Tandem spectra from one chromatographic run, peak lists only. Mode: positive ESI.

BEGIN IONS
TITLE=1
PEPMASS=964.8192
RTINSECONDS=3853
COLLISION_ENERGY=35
407.041 21
588.577 28
591.445 27
679.596 24
803.373 32
848.090 19
910.652 19
917.618 24
918.305 17
926.070 49
929.117 28
942.513 22
943.768 25
945.226 26
947.091 100
950.082 22
955.819 62
958.315 25
END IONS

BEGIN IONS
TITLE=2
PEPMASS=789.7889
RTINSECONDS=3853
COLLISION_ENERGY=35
271.203 15
289.155 15
368.290 16
372.380 24
430.926 30
477.236 21
489.421 27
500.433 11
631.963 18
673.586 44
675.878 17
744.101 35
745.685 14
753.631 34
767.446 40
771.535 100
772.327 45
777.527 22
END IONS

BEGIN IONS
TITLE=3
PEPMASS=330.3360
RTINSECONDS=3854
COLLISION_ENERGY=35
106.133 8
268.333 5
286.353 4
312.373 100
313.201 5
END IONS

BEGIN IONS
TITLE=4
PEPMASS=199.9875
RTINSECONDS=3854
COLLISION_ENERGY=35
158.889 100
181.169 3
END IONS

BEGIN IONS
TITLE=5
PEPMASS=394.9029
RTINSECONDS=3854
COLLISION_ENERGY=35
293.096 3
307.304 3
339.169 3
359.237 5
377.304 100
END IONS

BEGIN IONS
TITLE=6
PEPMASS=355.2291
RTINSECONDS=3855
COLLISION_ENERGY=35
267.094 3
313.881 18
337.267 100
END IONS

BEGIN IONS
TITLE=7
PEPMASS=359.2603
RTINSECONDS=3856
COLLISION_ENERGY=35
106.064 6
298.370 5
318.098 3
323.251 8
341.345 100
END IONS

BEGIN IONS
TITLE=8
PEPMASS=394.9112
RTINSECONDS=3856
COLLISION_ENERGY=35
241.166 4
253.164 4
337.253 3
349.130 5
359.409 3
376.424 28
377.344 100
END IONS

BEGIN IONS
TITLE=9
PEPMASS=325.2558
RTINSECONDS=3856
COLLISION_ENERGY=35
247.181 5
268.105 29
269.209 100
306.722 3
307.356 23
END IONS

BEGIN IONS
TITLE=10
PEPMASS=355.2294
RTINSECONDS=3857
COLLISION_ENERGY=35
313.797 15
319.234 5
337.388 100
END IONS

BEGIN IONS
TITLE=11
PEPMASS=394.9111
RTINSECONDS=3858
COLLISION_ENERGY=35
359.405 4
376.436 24
377.323 100
END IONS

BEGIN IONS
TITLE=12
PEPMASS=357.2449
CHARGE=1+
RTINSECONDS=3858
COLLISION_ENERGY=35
102.029 3
106.121 5
315.391 4
323.371 12
341.350 100
END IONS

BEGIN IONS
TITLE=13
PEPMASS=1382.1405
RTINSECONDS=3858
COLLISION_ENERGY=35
1071.400 32
1113.521 30
1125.579 86
1362.531 100
END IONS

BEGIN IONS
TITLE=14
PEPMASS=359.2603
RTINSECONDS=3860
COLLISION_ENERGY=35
106.056 9
312.387 5
323.179 8
341.328 100
342.253 4
END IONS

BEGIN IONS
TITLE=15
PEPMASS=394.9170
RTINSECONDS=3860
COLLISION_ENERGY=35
376.307 16
377.360 100
END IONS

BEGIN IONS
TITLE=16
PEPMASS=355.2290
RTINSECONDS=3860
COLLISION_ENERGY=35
161.151 3
313.768 20
319.274 7
336.341 12
337.304 100
END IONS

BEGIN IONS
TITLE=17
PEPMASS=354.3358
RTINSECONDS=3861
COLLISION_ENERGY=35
245.158 4
266.991 5
284.892 4
308.374 11
311.297 5
313.043 25
313.934 4
331.204 7
336.276 100
337.227 26
END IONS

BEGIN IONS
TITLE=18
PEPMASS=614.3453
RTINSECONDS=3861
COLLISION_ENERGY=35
340.932 8
350.413 11
365.237 8
373.321 8
382.279 8
401.173 11
455.431 10
459.041 12
539.042 13
553.529 12
561.106 11
568.479 25
577.936 10
578.723 9
591.552 21
596.264 100
597.575 36
604.685 9
END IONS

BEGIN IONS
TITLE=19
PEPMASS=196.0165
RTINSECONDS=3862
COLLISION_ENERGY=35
89.015 4
122.061 4
123.942 6
133.061 7
135.123 15
136.000 7
137.127 24
138.118 82
139.008 10
149.078 5
150.985 7
152.051 6
153.094 8
154.968 100
177.125 76
178.182 31
184.194 19
END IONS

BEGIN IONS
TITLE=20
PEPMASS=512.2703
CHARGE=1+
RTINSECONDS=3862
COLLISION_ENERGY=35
154.201 13
318.301 16
361.651 12
387.341 13
438.424 17
440.388 15
441.255 14
452.713 19
465.891 42
467.768 19
468.679 34
471.270 16
476.512 44
478.999 15
488.797 16
493.175 52
494.276 100
495.272 30
END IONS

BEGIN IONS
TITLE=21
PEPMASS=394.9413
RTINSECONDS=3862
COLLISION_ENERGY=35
335.345 3
376.456 32
377.268 100
END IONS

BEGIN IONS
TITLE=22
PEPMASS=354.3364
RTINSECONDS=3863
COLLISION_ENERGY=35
256.240 4
267.114 5
277.883 6
298.334 4
308.196 7
309.316 4
312.213 9
313.237 17
313.994 5
331.217 4
336.364 100
337.332 20
345.717 9
END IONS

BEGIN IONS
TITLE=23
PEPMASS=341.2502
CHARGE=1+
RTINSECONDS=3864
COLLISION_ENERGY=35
135.096 3
247.255 4
305.152 3
323.229 100
END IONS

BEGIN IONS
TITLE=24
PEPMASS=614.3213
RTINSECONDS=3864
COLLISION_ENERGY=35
425.403 24
480.364 25
513.790 18
537.863 27
554.552 26
560.002 17
567.639 16
568.295 29
571.261 23
572.006 24
573.001 17
578.313 29
579.383 40
590.708 18
591.588 62
595.611 98
596.420 95
597.511 100
END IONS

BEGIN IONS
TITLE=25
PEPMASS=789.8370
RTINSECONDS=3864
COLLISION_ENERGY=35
227.062 14
426.096 8
499.581 6
542.357 23
600.731 6
624.130 14
655.380 11
735.390 12
746.295 9
749.514 6
754.572 32
762.534 15
770.519 11
771.388 100
772.302 33
780.526 6
781.588 5
786.060 31
END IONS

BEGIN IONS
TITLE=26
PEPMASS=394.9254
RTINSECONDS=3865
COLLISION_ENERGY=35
353.323 4
359.363 6
376.448 30
377.403 100
END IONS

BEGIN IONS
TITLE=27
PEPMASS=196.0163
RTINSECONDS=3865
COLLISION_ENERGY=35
85.017 3
111.021 4
121.069 5
133.006 9
135.024 26
138.102 79
139.118 13
149.113 7
151.073 3
151.830 5
153.115 10
154.912 100
165.124 5
177.073 63
178.091 38
184.199 16
END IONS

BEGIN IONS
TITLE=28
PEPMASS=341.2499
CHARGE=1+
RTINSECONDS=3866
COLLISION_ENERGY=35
135.141 3
247.264 4
305.328 3
323.284 100
END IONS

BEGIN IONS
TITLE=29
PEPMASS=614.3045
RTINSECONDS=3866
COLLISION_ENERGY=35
269.045 7
294.352 9
309.348 7
349.121 7
483.889 10
509.342 8
521.157 10
556.119 16
560.071 7
568.247 9
570.540 6
582.404 10
594.665 8
596.221 100
597.607 26
598.674 12
599.406 8
605.001 7
END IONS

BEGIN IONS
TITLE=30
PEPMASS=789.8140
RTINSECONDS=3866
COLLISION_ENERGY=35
392.663 34
482.313 19
507.772 27
618.800 31
666.484 36
674.084 30
692.152 29
707.475 22
733.049 48
743.418 32
746.335 43
749.258 37
753.423 58
764.052 46
770.394 48
771.274 59
772.017 100
782.762 46
END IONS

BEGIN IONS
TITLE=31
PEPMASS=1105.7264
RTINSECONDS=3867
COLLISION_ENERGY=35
831.339 29
833.922 19
844.957 35
871.054 42
972.147 18
1069.132 9
1071.804 9
1075.800 6
1083.204 100
END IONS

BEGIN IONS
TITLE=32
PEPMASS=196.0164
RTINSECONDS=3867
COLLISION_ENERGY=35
110.123 6
111.086 9
121.101 7
124.077 4
135.159 22
136.122 8
137.064 31
138.079 97
138.984 15
149.142 8
151.034 9
151.870 18
153.034 6
155.006 100
167.147 5
168.051 5
177.088 92
178.197 42
END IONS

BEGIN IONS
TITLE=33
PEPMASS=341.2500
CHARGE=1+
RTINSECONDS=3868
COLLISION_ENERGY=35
135.129 4
247.303 4
323.250 100
END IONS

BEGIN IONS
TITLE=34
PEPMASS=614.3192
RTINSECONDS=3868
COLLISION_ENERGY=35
221.235 9
268.966 16
273.290 7
297.319 7
307.290 13
351.434 7
386.259 8
407.068 7
431.999 8
444.537 7
455.482 9
537.711 8
550.712 6
551.486 15
573.063 7
586.458 17
596.106 100
597.332 31
END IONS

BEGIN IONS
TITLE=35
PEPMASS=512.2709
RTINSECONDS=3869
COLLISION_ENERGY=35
201.846 11
237.284 12
276.162 13
366.415 9
379.210 11
382.038 11
416.240 11
430.344 11
448.124 9
451.314 20
453.408 22
454.260 14
467.118 26
468.480 17
471.089 25
474.847 22
493.679 85
494.396 100
END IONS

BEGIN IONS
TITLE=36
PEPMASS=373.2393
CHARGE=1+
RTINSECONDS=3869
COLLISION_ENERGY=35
223.133 3
277.255 3
279.170 5
295.787 8
297.346 3
312.841 8
326.161 6
327.219 16
328.346 4
331.871 12
337.307 14
338.167 3
344.344 5
345.973 6
349.897 4
355.284 100
356.148 7
357.146 4
END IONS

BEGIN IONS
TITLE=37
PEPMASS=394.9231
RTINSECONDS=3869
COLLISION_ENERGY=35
255.215 3
359.287 5
376.247 18
377.272 100
END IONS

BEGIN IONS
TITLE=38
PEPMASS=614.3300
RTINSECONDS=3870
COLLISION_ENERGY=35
301.109 11
425.094 13
457.223 19
461.787 20
485.431 15
501.327 27
509.370 17
525.420 15
568.684 28
572.360 11
578.210 14
581.168 13
587.855 18
593.579 20
595.709 100
596.668 26
597.453 35
600.158 11
END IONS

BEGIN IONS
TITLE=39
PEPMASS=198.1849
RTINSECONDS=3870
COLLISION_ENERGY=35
69.030 52
79.070 23
80.954 43
83.031 100
86.052 18
93.032 45
95.073 42
97.008 93
99.962 34
106.993 52
109.015 19
111.065 35
113.974 35
120.956 47
156.090 20
156.997 34
163.173 18
180.187 22
END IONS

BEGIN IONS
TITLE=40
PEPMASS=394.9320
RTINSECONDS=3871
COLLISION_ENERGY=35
335.023 5
367.311 4
376.406 28
377.319 100
END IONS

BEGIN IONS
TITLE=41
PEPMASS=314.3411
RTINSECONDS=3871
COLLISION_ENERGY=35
272.845 6
286.337 42
296.338 100
END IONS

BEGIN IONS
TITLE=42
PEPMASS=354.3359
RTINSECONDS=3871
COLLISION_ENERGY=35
312.752 3
326.398 100
336.295 18
337.257 6
END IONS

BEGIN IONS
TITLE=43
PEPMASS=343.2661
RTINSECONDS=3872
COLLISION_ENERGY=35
307.224 3
325.168 100
END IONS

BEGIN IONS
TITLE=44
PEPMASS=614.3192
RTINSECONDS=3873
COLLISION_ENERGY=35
196.016 16
273.296 11
284.198 11
416.452 11
443.360 9
463.359 9
491.128 18
509.457 16
540.940 12
554.501 17
555.641 10
567.952 35
569.626 8
586.317 9
595.727 100
596.505 69
597.312 16
605.060 13
END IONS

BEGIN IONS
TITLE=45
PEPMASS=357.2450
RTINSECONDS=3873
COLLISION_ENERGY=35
315.784 4
321.350 9
338.421 33
339.295 100
340.713 4
END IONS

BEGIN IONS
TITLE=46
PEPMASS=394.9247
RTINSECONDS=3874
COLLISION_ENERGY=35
348.413 3
367.414 5
377.340 100
END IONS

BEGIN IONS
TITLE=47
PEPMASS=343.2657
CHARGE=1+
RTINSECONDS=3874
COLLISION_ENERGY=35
307.185 5
325.330 100
END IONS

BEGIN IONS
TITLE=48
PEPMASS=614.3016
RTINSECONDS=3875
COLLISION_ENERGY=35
177.067 12
195.243 14
286.851 12
291.135 11
367.185 14
455.217 14
460.963 20
463.253 11
483.449 14
492.550 13
546.609 28
567.329 33
570.058 13
579.708 12
588.026 12
595.875 71
596.630 100
597.595 70
END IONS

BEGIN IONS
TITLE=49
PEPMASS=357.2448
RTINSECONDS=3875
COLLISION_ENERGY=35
245.196 5
263.270 3
314.331 6
321.379 6
328.329 3
339.345 100
END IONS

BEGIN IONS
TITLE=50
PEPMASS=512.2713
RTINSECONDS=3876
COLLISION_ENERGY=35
249.279 7
316.099 7
334.142 9
356.439 8
361.999 13
384.319 8
391.398 18
423.498 7
426.120 12
430.204 9
449.322 7
451.659 22
453.462 10
470.557 21
475.894 17
493.893 100
494.958 14
499.952 7
END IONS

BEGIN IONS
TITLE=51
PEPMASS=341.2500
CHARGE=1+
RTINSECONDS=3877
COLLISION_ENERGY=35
307.384 4
325.328 100
END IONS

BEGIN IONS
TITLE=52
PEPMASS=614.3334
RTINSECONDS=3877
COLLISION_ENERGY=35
221.069 10
307.367 10
313.030 8
398.317 10
407.460 7
462.412 7
463.257 8
490.097 9
493.148 9
509.691 9
548.048 30
554.738 9
557.079 7
568.009 25
569.592 8
578.856 25
595.994 100
597.024 65
END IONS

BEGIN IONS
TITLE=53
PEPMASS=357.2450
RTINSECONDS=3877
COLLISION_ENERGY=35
314.382 6
315.742 3
321.315 11
328.398 3
339.323 100
END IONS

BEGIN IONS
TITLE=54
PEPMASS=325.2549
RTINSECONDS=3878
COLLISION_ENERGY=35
268.163 28
269.192 100
307.156 25
END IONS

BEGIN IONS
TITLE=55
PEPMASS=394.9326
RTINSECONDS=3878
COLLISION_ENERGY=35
255.278 5
283.170 4
367.370 4
376.446 29
377.321 100
END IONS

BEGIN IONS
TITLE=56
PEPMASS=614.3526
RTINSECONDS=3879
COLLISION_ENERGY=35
221.091 9
307.347 12
381.014 14
411.655 9
534.178 10
544.545 19
549.994 14
551.258 12
553.490 9
567.950 32
571.870 13
581.816 30
583.572 14
587.001 8
591.388 18
595.639 78
596.393 100
597.348 32
END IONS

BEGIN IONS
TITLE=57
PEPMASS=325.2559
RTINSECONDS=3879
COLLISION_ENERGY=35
211.183 4
212.182 3
247.265 6
267.161 3
268.218 43
269.253 100
307.281 29
END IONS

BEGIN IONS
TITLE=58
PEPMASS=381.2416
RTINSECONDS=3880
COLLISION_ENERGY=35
321.332 5
323.181 5
339.709 6
344.348 3
363.284 100
371.442 3
END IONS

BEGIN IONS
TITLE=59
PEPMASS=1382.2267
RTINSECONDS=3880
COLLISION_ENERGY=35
839.700 100
END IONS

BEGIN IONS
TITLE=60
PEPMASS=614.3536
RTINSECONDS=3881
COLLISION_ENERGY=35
225.059 36
363.932 8
383.259 19
455.403 8
483.498 9
487.728 21
546.664 9
554.015 9
565.855 27
567.242 14
568.362 10
570.233 10
572.218 45
578.484 44
595.765 42
596.417 100
597.429 51
605.057 58
END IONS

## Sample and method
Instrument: LTQ-FT (Thermo Fisher Scientific)
Sample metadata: a blank or control run
Title: LC-MS analysis of parsley
